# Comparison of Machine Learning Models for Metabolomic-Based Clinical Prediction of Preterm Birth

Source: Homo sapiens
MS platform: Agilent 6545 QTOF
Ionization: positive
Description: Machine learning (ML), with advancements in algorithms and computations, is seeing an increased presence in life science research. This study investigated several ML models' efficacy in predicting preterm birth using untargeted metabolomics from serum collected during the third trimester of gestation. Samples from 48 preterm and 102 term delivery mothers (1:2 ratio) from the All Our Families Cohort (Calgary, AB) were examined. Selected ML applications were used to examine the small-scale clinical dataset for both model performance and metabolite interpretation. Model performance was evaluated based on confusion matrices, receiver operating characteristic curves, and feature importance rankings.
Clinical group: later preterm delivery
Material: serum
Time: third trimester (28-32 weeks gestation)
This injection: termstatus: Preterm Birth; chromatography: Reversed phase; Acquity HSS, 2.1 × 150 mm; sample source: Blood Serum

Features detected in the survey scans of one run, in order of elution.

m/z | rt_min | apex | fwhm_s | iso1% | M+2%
727.436 | 4.27 | 7.6e2 | 12 | 44 | -
668.362 | 4.27 | 6.5e2 | 18 | - | -
258.169 | 4.27 | 4.9e2 | 3 | - | -
751.428 | 4.27 | 2.6e3 | 14 | - | -
497.272 | 4.27 | 1.9e3 | 24 | - | -
705.392 | 4.27 | 1.8e3 | 13 | 37 | -
233.126 | 4.27 | 6.0e2 | 4 | - | -
203.138 | 4.28 | 1.1e3 | 4 | - | -
303.157 | 4.28 | 9.8e2 | 3 | - | -
175.072 | 4.28 | 5.7e2 | 7 | - | -
162.127 | 4.28 | 4.6e2 | 4 | - | -
169.085 | 4.28 | 6.5e2 | 8 | - | -
179.154 | 4.28 | 6.4e2 | 3 | - | -
267.178 | 4.28 | 5.3e2 | 6 | - | -
889.513 | 4.28 | 4.4e2 | 10 | - | -
186.149 | 4.29 | 3.2e3 | 3 | 12 | -
314.217 | 4.29 | 2.3e3 | 3 | 14 | -
208.094 | 4.29 | 1.4e3 | 3 | - | -
297.189 | 4.29 | 9.1e2 | 3 | - | -
177.052 | 4.29 | 7.7e2 | 6 | - | -
752.433 | 4.29 | 6.0e2 | 15 | - | -
187.096 | 4.29 | 5.8e2 | 5 | - | -
391.191 | 4.29 | 4.7e2 | 14 | - | -
392.201 | 4.29 | 4.6e2 | 11 | - | -
738.421 | 4.29 | 9.4e2 | 22 | 27 | -
498.275 | 4.29 | 5.8e2 | 22 | - | -
191.068 | 4.30 | 1.6e3 | 4 | - | -
372.220 | 4.30 | 8.8e2 | 7 | - | -
135.080 | 4.30 | 6.1e2 | 3 | - | -
513.267 | 4.30 | 5.5e2 | 11 | - | -
194.115 | 4.31 | 1.7e3 | 3 | - | -
552.314 | 4.31 | 1.7e3 | 5 | - | -
128.951 | 4.31 | 5.1e2 | 152 | - | -
238.180 | 4.31 | 3.0e3 | 4 | 14 | -
574.357 | 4.31 | 7.8e2 | 5 | 37 | -
432.279 | 4.32 | 2.1e3 | 3 | - | -
267.120 | 4.32 | 1.0e3 | 8 | - | -
723.403 | 4.32 | 7.0e2 | 19 | 47 | -
211.094 | 4.32 | 3.1e3 | 7 | - | -
737.419 | 4.32 | 2.4e3 | 22 | - | -
923.526 | 4.32 | 1.1e3 | 14 | - | -
876.492 | 4.32 | 9.7e2 | 22 | - | -
313.152 | 4.32 | 5.7e2 | 3 | - | -
431.248 | 4.32 | 4.9e2 | 12 | - | -
209.078 | 4.33 | 2.8e3 | 8 | - | -
456.248 | 4.33 | 1.6e3 | 4 | 30 | -
254.174 | 4.33 | 4.5e2 | 3 | - | -
879.500 | 4.33 | 2.4e3 | 10 | - | -
196.050 | 4.33 | 1.8e3 | 3 | - | -
275.136 | 4.33 | 1.5e3 | 4 | - | -
400.220 | 4.33 | 1.4e3 | 15 | - | -
386.203 | 4.34 | 1.4e3 | 3 | - | -
176.065 | 4.34 | 1.3e3 | 3 | - | -
125.071 | 4.34 | 1.1e3 | 3 | - | -
198.047 | 4.34 | 4.9e2 | 3 | - | -
69.515 | 4.34 | 4.4e2 | 7 | - | -
419.756 | 4.34 | 1.2e3 | 12 | 56 | -
165.102 | 4.34 | 1.1e3 | 3 | - | -
224.126 | 4.34 | 7.5e2 | 6 | - | -
214.105 | 4.34 | 7.4e2 | 4 | - | -
430.747 | 4.34 | 7.3e2 | 9 | - | -
450.743 | 4.34 | 4.9e2 | 15 | - | -
251.125 | 4.35 | 1.7e3 | 4 | - | -
441.738 | 4.35 | 7.4e2 | 12 | - | -
746.419 | 4.36 | 1.3e3 | 9 | - | -
779.433 | 4.36 | 6.0e2 | 24 | - | -
139.075 | 4.36 | 2.7e3 | 6 | - | -
114.091 | 4.36 | 1.3e3 | 4 | - | -
877.486 | 4.36 | 4.8e2 | 18 | - | -
247.141 | 4.37 | 1.2e3 | 4 | - | -
816.460 | 4.37 | 1.1e3 | 12 | - | -
201.112 | 4.37 | 8.0e2 | 4 | - | -
140.547 | 4.37 | 7.0e2 | 3 | - | -
825.470 | 4.37 | 6.0e2 | 17 | - | -
834.472 | 4.37 | 5.6e2 | 17 | 44 | -
442.239 | 4.37 | 5.2e2 | 9 | - | -
781.444 | 4.37 | 1.9e3 | 15 | 41 | -
583.309 | 4.37 | 6.8e2 | 7 | - | -
863.500 | 4.37 | 5.9e2 | 14 | - | -
880.502 | 4.37 | 5.4e2 | 13 | - | -
243.120 | 4.38 | 7.9e2 | 5 | - | -
263.087 | 4.38 | 5.2e2 | 5 | - | -
248.125 | 4.38 | 1.8e3 | 3 | - | -
303.140 | 4.38 | 1.5e3 | 7 | - | -
427.754 | 4.38 | 7.0e2 | 11 | - | -
238.100 | 4.39 | 2.5e3 | 3 | - | -
166.123 | 4.39 | 1.9e3 | 4 | - | -
721.389 | 4.39 | 7.7e2 | 5 | 58 | -
817.463 | 4.39 | 6.4e2 | 12 | - | -
620.340 | 4.39 | 7.9e2 | 17 | - | -
161.057 | 4.39 | 7.0e2 | 3 | - | -
438.739 | 4.39 | 5.3e2 | 11 | - | -
150.091 | 4.40 | 1.1e3 | 4 | - | -
235.070 | 4.40 | 8.7e2 | 3 | - | -
240.095 | 4.40 | 8.5e2 | 4 | - | -
146.060 | 4.40 | 8.1e2 | 3 | - | -
451.214 | 4.40 | 5.6e2 | 3 | - | -
377.177 | 4.40 | 5.4e2 | 3 | - | -
172.073 | 4.40 | 5.4e2 | 3 | - | -
239.088 | 4.40 | 2.4e3 | 10 | - | -
221.078 | 4.40 | 4.5e2 | 14 | - | -
303.167 | 4.41 | 8.8e2 | 14 | - | -
478.309 | 4.42 | 1.1e3 | 9 | - | -
252.066 | 4.42 | 8.9e2 | 3 | - | -
380.253 | 4.42 | 6.7e2 | 3 | - | -
230.084 | 4.42 | 6.3e2 | 3 | - | -
223.094 | 4.43 | 2.5e3 | 5 | 11 | -
169.120 | 4.43 | 8.4e2 | 3 | - | -
361.182 | 4.43 | 8.0e2 | 3 | - | -
69.069 | 4.43 | 6.8e2 | 3 | - | -
109.101 | 4.43 | 6.3e2 | 6 | - | -
506.779 | 4.43 | 5.3e2 | 14 | - | -
225.074 | 4.43 | 1.6e3 | 4 | - | -
475.290 | 4.43 | 1.4e3 | 12 | - | -
300.180 | 4.43 | 4.5e2 | 4 | - | -
231.090 | 4.44 | 7.9e2 | 3 | - | -
183.101 | 4.44 | 7.3e2 | 8 | - | -
428.255 | 4.44 | 4.7e2 | 9 | - | -
253.105 | 4.44 | 1.5e3 | 8 | - | -
663.382 | 4.44 | 9.7e2 | 9 | - | -
253.154 | 4.44 | 5.7e2 | 3 | - | -
649.368 | 4.44 | 4.6e2 | 14 | - | -
486.281 | 4.45 | 1.1e3 | 12 | - | -
506.277 | 4.45 | 8.9e2 | 13 | - | -
497.774 | 4.45 | 6.7e2 | 12 | - | -
528.289 | 4.45 | 5.8e2 | 15 | - | -
685.422 | 4.45 | 4.6e2 | 11 | - | -
583.825 | 4.45 | 4.5e2 | 18 | - | -
193.084 | 4.45 | 1.6e3 | 5 | - | -
258.131 | 4.45 | 1.3e3 | 9 | - | -
511.287 | 4.45 | 1.1e3 | 20 | - | -
747.420 | 4.45 | 6.6e2 | 10 | - | -
242.149 | 4.45 | 5.5e2 | 3 | - | -
505.271 | 4.47 | 6.3e2 | 16 | - | -
486.783 | 4.47 | 6.1e2 | 11 | - | -
404.751 | 4.47 | 4.8e2 | 15 | - | -
204.099 | 4.47 | 4.7e2 | 5 | - | -
285.130 | 4.47 | 1.9e3 | 4 | - | -
476.304 | 4.47 | 1.6e3 | 3 | - | -
257.099 | 4.47 | 1.3e3 | 5 | - | -
433.280 | 4.47 | 5.9e2 | 14 | - | -
936.537 | 4.47 | 4.6e2 | 19 | - | -
217.107 | 4.47 | 4.4e2 | 4 | - | -
892.512 | 4.48 | 1.3e3 | 16 | 51 | -
483.286 | 4.48 | 8.0e2 | 10 | 64 | -
207.099 | 4.48 | 7.9e2 | 9 | - | -
126.091 | 4.48 | 8.9e2 | 4 | - | -
565.190 | 4.48 | 7.8e2 | 3 | 62 | -
331.171 | 4.48 | 7.4e2 | 5 | - | -
101.060 | 4.48 | 5.7e2 | 6 | - | -
254.174 | 4.48 | 4.4e2 | 3 | - | -
407.224 | 4.49 | 2.2e3 | 4 | 19 | -
255.120 | 4.49 | 1.0e3 | 7 | - | -
475.792 | 4.49 | 8.7e2 | 10 | - | -
240.180 | 4.49 | 6.7e2 | 4 | - | -
174.128 | 4.49 | 2.0e3 | 7 | 20 | -
546.216 | 4.49 | 6.3e2 | 3 | - | -
494.275 | 4.49 | 6.0e2 | 12 | 59 | -
460.285 | 4.49 | 4.8e2 | 18 | - | -
512.287 | 4.49 | 4.8e2 | 22 | - | -
179.067 | 4.49 | 4.7e2 | 4 | - | -
286.200 | 4.49 | 4.5e2 | 2 | - | -
848.487 | 4.50 | 1.8e3 | 22 | 41 | -
254.136 | 4.50 | 1.5e3 | 3 | - | -
341.216 | 4.50 | 1.4e3 | 3 | - | -
344.194 | 4.50 | 1.3e3 | 4 | - | -
185.128 | 4.50 | 6.7e2 | 3 | - | -
232.154 | 4.50 | 5.3e2 | 3 | - | -
175.076 | 4.51 | 8.3e2 | 4 | - | -
562.313 | 4.52 | 8.5e2 | 10 | - | -
666.381 | 4.52 | 7.2e2 | 20 | 45 | -
279.170 | 4.52 | 6.0e2 | 6 | - | -
875.504 | 4.52 | 1.6e3 | 18 | - | -
552.806 | 4.52 | 1.4e3 | 12 | 32 | -
530.824 | 4.52 | 1.2e3 | 11 | 31 | -
987.562 | 4.52 | 7.3e2 | 29 | - | -
258.242 | 4.52 | 6.7e2 | 3 | - | -
541.815 | 4.53 | 9.6e2 | 13 | - | -
731.408 | 4.53 | 8.3e2 | 13 | - | -
694.379 | 4.53 | 5.8e2 | 11 | - | -
156.081 | 4.53 | 1.7e3 | 4 | - | -
504.278 | 4.53 | 4.9e2 | 22 | - | -
192.099 | 4.54 | 2.0e3 | 3 | - | -
986.572 | 4.54 | 1.2e3 | 17 | - | -
222.149 | 4.54 | 5.5e2 | 4 | - | -
561.811 | 4.54 | 1.1e3 | 12 | - | -
927.528 | 4.54 | 6.7e2 | 14 | - | -
549.808 | 4.54 | 5.7e2 | 13 | 70 | -
559.813 | 4.54 | 5.3e2 | 18 | - | -
568.788 | 4.55 | 8.2e2 | 4 | - | -
857.487 | 4.55 | 7.9e2 | 10 | 61 | -
560.805 | 4.55 | 6.8e2 | 12 | - | -
960.556 | 4.55 | 6.2e2 | 24 | - | -
890.501 | 4.55 | 5.2e2 | 32 | - | -
289.159 | 4.55 | 5.0e2 | 5 | - | -
398.751 | 4.55 | 4.6e2 | 8 | - | -
568.537 | 4.55 | 5.3e2 | 5 | 92 | -
608.340 | 4.56 | 2.2e3 | 20 | 43 | -
553.308 | 4.56 | 1.0e3 | 13 | - | -
229.105 | 4.56 | 9.7e2 | 6 | - | -
